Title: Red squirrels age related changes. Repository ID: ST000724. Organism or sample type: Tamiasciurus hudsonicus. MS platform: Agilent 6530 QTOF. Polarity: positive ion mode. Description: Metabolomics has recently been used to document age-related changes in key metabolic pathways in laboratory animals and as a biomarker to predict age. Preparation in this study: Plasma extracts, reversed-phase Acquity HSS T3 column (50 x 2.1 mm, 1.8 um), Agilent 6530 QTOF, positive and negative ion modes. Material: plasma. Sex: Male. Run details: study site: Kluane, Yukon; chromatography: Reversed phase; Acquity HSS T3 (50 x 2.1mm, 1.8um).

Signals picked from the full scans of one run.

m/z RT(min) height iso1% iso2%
914.569 22.88 1.4e4 49 47
469.343 22.88 1.2e4 26 -
776.512 22.88 1.1e4 46 -
662.438 22.88 1.1e4 - -
920.561 22.88 8.3e3 56 -
754.464 22.88 7.6e3 47 -
724.460 22.88 7.2e3 37 -
903.551 22.88 5.3e3 - -
782.490 22.88 4.4e3 48 -
339.286 22.88 4.3e3 - -
735.476 22.88 4.1e3 - -
435.757 22.88 3.3e3 - -
519.360 22.88 3.1e3 - -
435.256 22.88 3.1e3 - -
904.559 22.88 2.0e4 54 -
660.424 22.88 1.6e4 40 -
730.464 22.88 1.6e4 43 -
714.448 22.88 1.5e4 - -
900.568 22.88 1.2e4 55 -
866.561 22.88 1.2e4 - -
926.548 22.88 1.1e4 57 -
295.195 22.88 1.1e4 23 -
354.195 22.88 1.1e4 - -
336.222 22.88 9.9e3 - -
677.457 22.88 9.3e3 - -
786.498 22.88 9.1e3 - -
843.556 22.88 8.6e3 - -
918.558 22.88 7.0e3 55 -
490.328 22.88 6.4e3 - -
758.489 22.88 6.1e3 - -
793.557 22.88 5.7e3 - -
307.263 22.88 4.8e3 - -
356.190 22.88 4.5e3 - -
374.724 22.88 4.5e3 52 -
551.430 22.88 4.5e3 - -
379.220 22.88 4.2e3 - -
393.221 22.88 3.9e3 - -
780.498 22.88 3.3e3 79 -
799.521 22.88 3.2e3 - -
399.219 22.88 3.1e3 - -
821.561 22.89 7.9e3 - -
841.555 22.89 5.1e3 - -
433.748 22.89 4.7e3 - -
409.332 22.90 1.2e4 - -
552.403 22.90 8.6e3 - -
668.446 22.90 7.3e3 48 -
569.383 22.90 6.9e3 43 -
446.763 22.92 1.4e4 50 -
445.768 22.92 7.5e3 49 -
856.069 22.92 5.0e3 - -
875.041 22.92 4.6e3 - -
448.268 22.92 4.2e3 - -
849.042 22.92 3.7e3 - -
794.543 22.93 6.8e3 - -
931.553 22.93 5.1e3 - -
873.028 22.93 3.5e3 - -
455.759 22.93 3.4e3 - -
746.494 22.93 1.1e4 55 -
874.039 22.93 4.0e3 - -
457.767 22.93 3.9e3 - -
434.753 22.94 5.1e3 - -
443.764 22.94 4.7e3 45 -
861.031 22.94 3.1e3 78 93
712.451 22.95 1.9e4 44 -
567.370 22.95 1.3e4 36 -
426.758 22.95 7.5e3 55 -
585.378 22.95 7.4e3 - -
436.769 22.95 6.7e3 - -
768.484 22.95 5.2e3 - -
894.557 22.96 2.1e4 55 -
842.555 22.96 1.9e4 - -
886.558 22.96 1.7e4 57 -
726.468 22.96 1.4e4 44 68
339.184 22.96 9.7e3 24 -
902.559 22.96 9.4e3 50 -
929.559 22.96 8.5e3 - -
867.557 22.96 7.5e3 - -
364.208 22.96 6.5e3 - -
742.469 22.96 5.7e3 - -
378.208 22.96 5.6e3 37 -
578.412 22.96 5.2e3 - -
362.237 22.96 5.1e3 - -
545.386 22.96 4.8e3 - -
561.385 22.96 3.9e3 - -
756.484 22.96 3.8e3 50 -
707.494 22.96 3.8e3 - -
547.379 22.96 3.3e3 - -
869.037 22.96 3.3e3 82 110
321.211 22.97 1.8e4 19 -
736.458 22.97 1.6e4 48 -
774.526 22.97 1.3e4 46 -
283.263 22.97 1.2e4 - -
796.521 22.97 1.1e4 56 65
603.463 22.97 1.0e4 35 -
809.545 22.97 9.6e3 - -
310.310 22.97 8.8e3 - -
546.362 22.97 8.5e3 - -
381.296 22.97 8.2e3 - -
825.542 22.97 5.1e3 - -
339.284 22.97 5.0e3 - -
740.465 22.97 4.1e3 49 -
616.399 22.97 3.8e3 - -
850.025 22.97 3.8e3 - -
422.753 22.98 9.6e3 - -
594.412 22.98 5.1e3 36 -
647.558 22.98 4.5e3 - -
773.536 22.98 4.0e3 - -
770.504 22.98 3.8e3 62 -
876.032 22.98 3.1e3 - -
694.464 22.98 6.1e3 - -
425.749 22.99 8.6e3 50 -
854.035 22.99 3.4e3 - -
843.030 22.99 3.2e3 - -
704.485 23.00 1.8e4 43 -
758.504 23.00 4.2e3 58 -
315.229 23.01 1.3e4 22 -
738.468 23.01 1.3e4 43 -
261.221 23.01 7.4e3 - -
901.715 23.01 5.0e3 - -
166.101 23.01 4.5e3 - -
819.580 23.02 9.4e3 - -
449.772 23.02 5.3e3 - -
458.764 23.02 3.6e3 - -
866.042 23.02 3.1e3 - -
861.581 23.03 1.9e4 - -
843.568 23.03 1.1e4 - -
435.755 23.03 8.0e3 49 -
660.427 23.03 7.8e3 41 -
884.590 23.03 2.0e4 50 -
578.417 23.03 1.1e4 35 -
801.555 23.03 4.0e3 - -
450.777 23.03 3.7e3 - -
856.035 23.03 3.1e3 - -
422.745 23.04 5.7e3 - -
888.578 23.05 2.1e4 - -
750.470 23.05 7.8e3 44 -
740.488 23.05 6.9e3 45 36
423.744 23.05 6.7e3 50 -
424.744 23.05 4.0e3 - -
810.027 23.05 4.0e3 - -
728.485 23.06 1.8e4 48 -
808.523 23.06 1.6e4 66 -
708.479 23.06 5.8e3 50 -
794.544 23.06 5.4e3 - -
415.755 23.06 4.1e3 - -
840.032 23.06 3.5e3 - -
809.019 23.07 3.8e3 - -
434.749 23.08 4.3e3 - -
829.019 23.08 3.1e3 - -
830.019 23.08 3.1e3 - -
478.330 23.08 1.4e4 29 -
730.499 23.08 9.4e3 45 -
444.780 23.08 6.4e3 - -
839.035 23.08 4.9e3 - -
435.251 23.08 4.3e3 - -
421.746 23.08 3.7e3 52 -
877.593 23.09 1.1e4 - -
851.019 23.09 5.9e3 - -
325.310 23.09 5.3e3 - -
808.015 23.09 5.1e3 - -
843.027 23.09 3.7e3 - -
456.764 23.10 5.7e3 - -
831.027 23.10 3.9e3 - -
742.507 23.10 3.6e3 - -
822.026 23.10 3.6e3 - -
688.467 23.10 3.3e3 55 -
817.995 23.10 3.2e3 - -
427.763 23.11 1.0e4 - -
367.143 23.11 7.4e3 - -
821.020 23.12 3.9e3 - -
842.025 23.12 3.7e3 - -
445.289 23.12 3.5e3 - -
436.254 23.12 3.1e3 - -
365.246 23.13 1.1e4 - -
343.264 23.13 1.2e4 28 -
413.267 23.13 1.1e4 - -
853.565 23.13 6.3e3 - -
453.771 23.13 4.2e3 - -
760.544 23.13 3.8e3 46 -
437.260 23.13 3.4e3 - -
360.291 23.13 3.0e3 - -
385.347 23.14 1.5e4 36 -
426.756 23.14 1.5e4 52 -
780.552 23.14 1.3e4 50 33
368.340 23.14 8.1e3 - -
418.757 23.14 6.6e3 51 -
566.420 23.14 6.0e3 - -
391.286 23.14 6.0e3 - -
504.346 23.14 4.4e3 35 -
836.036 23.14 3.9e3 - -
834.028 23.14 3.7e3 - -
821.560 23.15 1.9e4 - -
783.563 23.15 4.0e3 79 -
457.761 23.15 3.6e3 - -
438.756 23.15 3.3e3 52 -
868.572 23.16 7.8e3 63 -
259.191 23.16 7.7e3 - -
473.244 23.16 5.4e3 - -
855.040 23.16 4.7e3 - -
856.041 23.16 4.3e3 - -
